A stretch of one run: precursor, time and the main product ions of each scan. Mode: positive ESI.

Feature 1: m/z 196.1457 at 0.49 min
83.0610	97
97.0764	102
123.0917	102
137.1077	81
149.9617	122
169.0975	89
169.1336	78
172.9417	98
190.9538	87
196.1450	999

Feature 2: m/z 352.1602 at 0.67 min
86.0970	40
104.1074	999
132.1020	223
352.1600	741

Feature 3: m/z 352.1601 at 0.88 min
86.0970	39
104.1074	999
132.1020	227
352.1600	757

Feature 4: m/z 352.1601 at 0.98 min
86.0970	44
104.1074	999
132.1020	224
352.1600	734

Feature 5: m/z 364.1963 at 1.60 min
86.0969	48
104.1073	999
132.1019	210
364.1964	777

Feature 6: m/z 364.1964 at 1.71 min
86.0970	42
104.1074	999
132.1020	206
364.1966	778

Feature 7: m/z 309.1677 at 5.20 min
81.0705	78
86.0970	79
93.0704	81
95.0496	94
105.0702	83
109.0651	86
121.0286	88
245.0693	145
291.1577	116
309.1678	999

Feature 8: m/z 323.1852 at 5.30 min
79.0549	267
81.0706	257
86.0970	262
91.0548	243
93.0704	262
95.0496	272
105.0702	271
109.0651	349
131.0857	245
323.1859	999

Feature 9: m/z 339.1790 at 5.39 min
79.0549	61
86.0970	76
91.0547	64
93.0704	81
95.0497	67
105.0703	76
109.0652	86
307.1149	76
307.1517	131
339.1776	999

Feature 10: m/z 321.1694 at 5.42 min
79.0549	198
81.0705	189
91.0548	204
93.0704	208
95.0497	247
105.0703	200
109.0652	232
119.0858	165
303.1593	188
321.1680	999

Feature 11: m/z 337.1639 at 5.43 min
86.0970	202
93.0704	157
95.0496	176
105.0702	162
107.0859	157
109.0652	167
123.0443	140
277.1429	298
319.1538	226
337.1624	999

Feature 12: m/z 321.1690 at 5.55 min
79.0549	151
81.0705	157
91.0547	173
93.0704	184
95.0496	196
105.0703	185
109.0651	187
131.0856	153
303.1591	151
321.1680	999

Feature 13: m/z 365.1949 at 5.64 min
81.0705	149
86.0970	172
93.0704	136
95.0496	132
97.0653	132
105.0703	122
109.0651	152
131.0858	121
347.1840	122
365.1936	999

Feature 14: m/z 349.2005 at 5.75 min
81.0705	170
93.0704	192
95.0497	171
105.0703	192
107.0860	173
109.0652	210
119.0858	162
131.0856	178
331.1902	157
349.1991	999

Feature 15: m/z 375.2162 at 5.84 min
79.0549	507
81.0705	567
91.0548	573
93.0704	524
95.0497	459
105.0703	592
109.0652	611
119.0858	438
131.0856	500
375.2170	999

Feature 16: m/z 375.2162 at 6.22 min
79.0548	438
81.0705	426
91.0548	507
93.0704	562
95.0497	396
105.0703	541
109.0652	491
119.0858	481
131.0856	465
375.2160	999

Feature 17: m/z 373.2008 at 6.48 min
79.0549	504
81.0705	576
91.0548	558
93.0704	627
95.0496	649
105.0703	560
109.0651	550
119.0858	496
131.0857	508
373.2063	999

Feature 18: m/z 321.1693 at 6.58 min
81.0705	378
93.0704	375
95.0497	267
95.0860	319
105.0703	340
107.0860	332
109.0652	422
119.0858	307
145.1012	275
321.1680	999

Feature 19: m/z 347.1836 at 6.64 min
81.0705	143
93.0704	141
105.0703	153
107.0859	150
109.0652	122
119.0858	139
131.0857	122
133.1013	165
145.1013	123
347.1830	999

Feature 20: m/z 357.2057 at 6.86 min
79.0549	935
81.0705	999
91.0548	932
93.0704	999
105.0703	957
107.0859	852
117.0702	826
119.0857	980
131.0857	903
145.1013	839

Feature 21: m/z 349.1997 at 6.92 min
81.0705	203
91.0547	157
93.0704	185
95.0860	158
105.0703	179
107.0859	159
109.0652	198
119.0858	182
131.0856	178
349.1985	999

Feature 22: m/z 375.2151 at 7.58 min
81.0705	112
91.0547	98
93.0704	121
105.0702	103
107.0858	102
109.0651	94
119.0857	97
131.0856	109
357.2050	119
375.2144	999

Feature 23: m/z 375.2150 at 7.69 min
81.0705	105
91.0548	95
93.0704	119
95.0860	86
105.0702	109
109.0651	93
119.0857	88
131.0855	88
357.2044	130
375.2144	999

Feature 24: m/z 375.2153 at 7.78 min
79.0548	97
81.0705	113
91.0547	103
93.0704	129
105.0703	120
107.0859	105
119.0858	105
131.0857	104
357.2047	139
375.2144	999

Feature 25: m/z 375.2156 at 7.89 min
81.0705	185
91.0547	165
93.0704	205
95.0860	161
105.0702	205
119.0858	182
131.0856	174
145.1012	169
357.2048	163
375.2143	999

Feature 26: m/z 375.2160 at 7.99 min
81.0705	316
91.0547	300
93.0704	337
95.0861	257
105.0703	337
107.0859	266
119.0858	265
131.0857	288
145.1013	258
375.2145	999

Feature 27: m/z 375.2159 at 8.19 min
81.0705	205
91.0547	212
93.0704	251
105.0702	248
107.0859	195
109.0651	197
119.0858	212
131.0856	212
357.2047	236
375.2134	999

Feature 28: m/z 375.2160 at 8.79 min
81.0705	513
91.0547	428
93.0704	444
95.0860	414
105.0702	423
107.0859	403
109.0651	427
119.0858	429
131.0857	430
375.2142	999

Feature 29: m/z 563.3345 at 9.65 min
81.0705	751
93.0704	767
95.0860	903
105.0702	646
107.0859	753
109.1015	799
119.0857	999
133.1012	785
145.1012	650
201.0677	763

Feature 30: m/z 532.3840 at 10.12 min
86.0969	37
104.1073	999
132.1019	200
532.3841	624

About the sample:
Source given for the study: environmental samples
Acquired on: Q Exactive
Extract: PPL solid-phase extraction
Setting: sea foam
Method: positive mode
Material: seawater dissolved organic matter
Study: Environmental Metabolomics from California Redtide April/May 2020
